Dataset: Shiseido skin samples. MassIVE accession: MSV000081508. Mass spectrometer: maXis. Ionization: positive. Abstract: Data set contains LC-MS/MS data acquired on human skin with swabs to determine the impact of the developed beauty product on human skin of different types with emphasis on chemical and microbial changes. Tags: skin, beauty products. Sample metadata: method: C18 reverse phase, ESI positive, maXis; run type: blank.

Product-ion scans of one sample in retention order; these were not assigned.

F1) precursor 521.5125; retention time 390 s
105.036 (40.3)
111.082 (41.3)
326.162 (38.4)
370.867 (38.1)
451.487 (41.6)
455.199 (42.3)
498.488 (78.7)
507.495 (100.0)
519.334 (88.7)
519.821 (54.8)

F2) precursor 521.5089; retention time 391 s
125.096 (43.7)
139.110 (58.6)
275.090 (43.7)
312.085 (41.3)
488.242 (44.3)
498.496 (68.0)
507.993 (59.3)
519.023 (44.7)
519.324 (100.0)
519.376 (48.7)

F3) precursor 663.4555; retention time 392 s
184.076 (6.5)
273.221 (5.0)
285.069 (5.3)
361.379 (5.2)
398.843 (5.8)
449.302 (6.5)
455.836 (5.6)
457.329 (5.4)
661.395 (12.3)
663.460 (100.0)

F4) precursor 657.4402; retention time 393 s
109.104 (35.4)
321.166 (32.1)
329.148 (32.4)
435.363 (31.9)
451.309 (32.7)
468.818 (34.1)
526.816 (31.9)
639.419 (42.4)
655.440 (77.5)
657.432 (100.0)

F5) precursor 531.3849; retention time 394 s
135.115 (4.2)
272.923 (5.7)
348.182 (4.6)
400.032 (4.5)
447.771 (5.3)
498.491 (5.0)
505.798 (4.1)
524.800 (4.1)
529.357 (8.7)
531.387 (100.0)

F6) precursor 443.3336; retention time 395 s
139.111 (7.1)
191.149 (6.1)
196.066 (5.9)
226.046 (6.2)
245.073 (6.4)
379.890 (5.7)
403.859 (7.4)
409.183 (6.0)
424.353 (5.9)
443.330 (100.0)

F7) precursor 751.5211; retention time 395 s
249.220 (7.5)
330.671 (7.6)
399.770 (7.5)
425.189 (7.6)
432.308 (8.0)
561.304 (7.9)
692.694 (7.6)
749.427 (17.5)
749.448 (19.0)
751.515 (100.0)

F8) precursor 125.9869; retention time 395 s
84.960 (54.1)
106.963 (100.0)

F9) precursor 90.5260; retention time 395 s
79.020 (100.0)
88.024 (86.8)

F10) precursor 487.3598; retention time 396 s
293.148 (3.8)
301.063 (4.0)
311.903 (5.0)
336.151 (3.9)
354.690 (4.5)
388.838 (3.8)
397.309 (3.8)
440.656 (4.2)
485.322 (11.1)
487.359 (100.0)

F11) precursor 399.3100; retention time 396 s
129.095 (5.9)
211.027 (4.6)
227.056 (4.5)
244.911 (5.0)
247.087 (7.2)
251.101 (4.5)
294.087 (5.2)
302.276 (4.4)
320.900 (7.1)
399.306 (100.0)

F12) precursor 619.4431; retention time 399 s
107.085 (34.7)
223.058 (35.0)
309.201 (31.8)
318.087 (39.3)
323.195 (32.9)
370.801 (33.5)
459.312 (32.4)
485.239 (43.9)
617.309 (57.8)
617.363 (100.0)

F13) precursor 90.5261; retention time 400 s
79.017 (100.0)
88.023 (92.0)

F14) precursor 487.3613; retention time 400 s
191.143 (4.6)
193.159 (4.9)
205.118 (4.6)
279.951 (4.8)
284.977 (4.2)
323.380 (4.3)
324.175 (5.3)
365.181 (6.1)
381.207 (4.2)
487.362 (100.0)

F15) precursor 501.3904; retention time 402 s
97.067 (17.3)
123.082 (17.6)
301.298 (17.4)
374.365 (24.1)
375.163 (21.9)
404.243 (17.9)
494.247 (28.5)
499.296 (20.2)
499.372 (36.7)
501.386 (100.0)

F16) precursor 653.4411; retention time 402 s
193.061 (23.4)
324.097 (22.7)
325.196 (100.0)
356.172 (24.4)
365.134 (24.0)
482.320 (22.5)
527.803 (25.6)
631.578 (28.5)
650.384 (30.1)
651.366 (22.1)

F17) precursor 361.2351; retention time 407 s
109.104 (16.5)
155.105 (13.7)
155.140 (12.9)
211.118 (14.2)
244.906 (17.3)
245.068 (14.3)
261.159 (12.9)
275.146 (13.0)
359.706 (19.1)
361.235 (100.0)

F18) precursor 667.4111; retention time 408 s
166.095 (11.0)
209.101 (10.4)
218.084 (13.3)
275.004 (10.6)
449.246 (9.4)
621.357 (67.7)
622.367 (13.8)
636.942 (10.5)
665.437 (46.7)
667.405 (100.0)

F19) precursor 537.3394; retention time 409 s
127.075 (37.3)
227.131 (32.9)
349.165 (37.3)
369.880 (33.2)
381.337 (30.4)
399.213 (36.7)
471.346 (42.2)
515.261 (31.8)
535.369 (71.5)
537.341 (100.0)

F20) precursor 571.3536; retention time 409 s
227.127 (100.0)
237.098 (38.9)
271.080 (38.5)
283.121 (38.5)
352.180 (39.6)
381.234 (74.6)
399.229 (66.9)
547.201 (41.1)
553.349 (88.0)
569.343 (50.2)

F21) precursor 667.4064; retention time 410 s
169.121 (11.6)
193.119 (11.4)
227.124 (14.7)
438.745 (13.5)
481.298 (15.8)
586.751 (14.8)
621.360 (25.8)
664.357 (11.9)
665.413 (20.0)
667.414 (100.0)

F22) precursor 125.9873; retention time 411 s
88.934 (100.0)
114.841 (18.4)

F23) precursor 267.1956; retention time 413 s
98.106 (9.7)
100.060 (2.3)
150.142 (14.2)
188.243 (2.3)
199.134 (16.6)
254.133 (4.0)
258.907 (14.2)
267.196 (100.0)

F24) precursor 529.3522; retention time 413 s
113.094 (17.4)
175.110 (15.2)
215.192 (17.7)
239.096 (15.7)
246.142 (15.4)
329.210 (18.0)
387.259 (15.7)
481.248 (17.1)
507.495 (25.0)
529.354 (100.0)

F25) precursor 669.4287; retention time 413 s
97.064 (44.5)
217.115 (24.3)
227.058 (33.7)
509.333 (38.2)
511.330 (26.6)
607.394 (25.0)
664.306 (24.9)
667.400 (40.8)
667.445 (39.9)
669.429 (100.0)

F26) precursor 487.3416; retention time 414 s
181.107 (9.1)
205.105 (10.5)
273.150 (8.7)
295.155 (9.3)
405.849 (9.2)
445.269 (10.3)
449.509 (9.6)
485.325 (15.1)
485.357 (13.8)
487.339 (100.0)

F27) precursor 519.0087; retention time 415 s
184.080 (24.9)
445.432 (29.1)
491.223 (26.7)
498.493 (61.6)
507.498 (100.0)
507.998 (23.4)
516.260 (27.5)
516.375 (25.5)
517.353 (31.3)
517.386 (45.8)

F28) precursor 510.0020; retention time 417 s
277.214 (42.6)
286.129 (43.9)
368.719 (41.1)
395.959 (35.0)
397.280 (35.0)
438.748 (33.1)
498.494 (100.0)
507.338 (51.9)
507.494 (53.7)
508.306 (40.5)

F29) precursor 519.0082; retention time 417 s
99.083 (49.8)
191.036 (52.2)
208.006 (62.4)
253.131 (53.9)
498.500 (55.1)
507.503 (100.0)
508.010 (47.8)
516.370 (47.4)
517.356 (62.9)
517.377 (55.5)

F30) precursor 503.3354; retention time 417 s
223.128 (23.3)
313.145 (23.5)
315.155 (26.1)
331.227 (27.1)
359.740 (22.8)
401.174 (24.1)
434.225 (22.0)
501.318 (22.0)
501.373 (61.2)
503.337 (100.0)
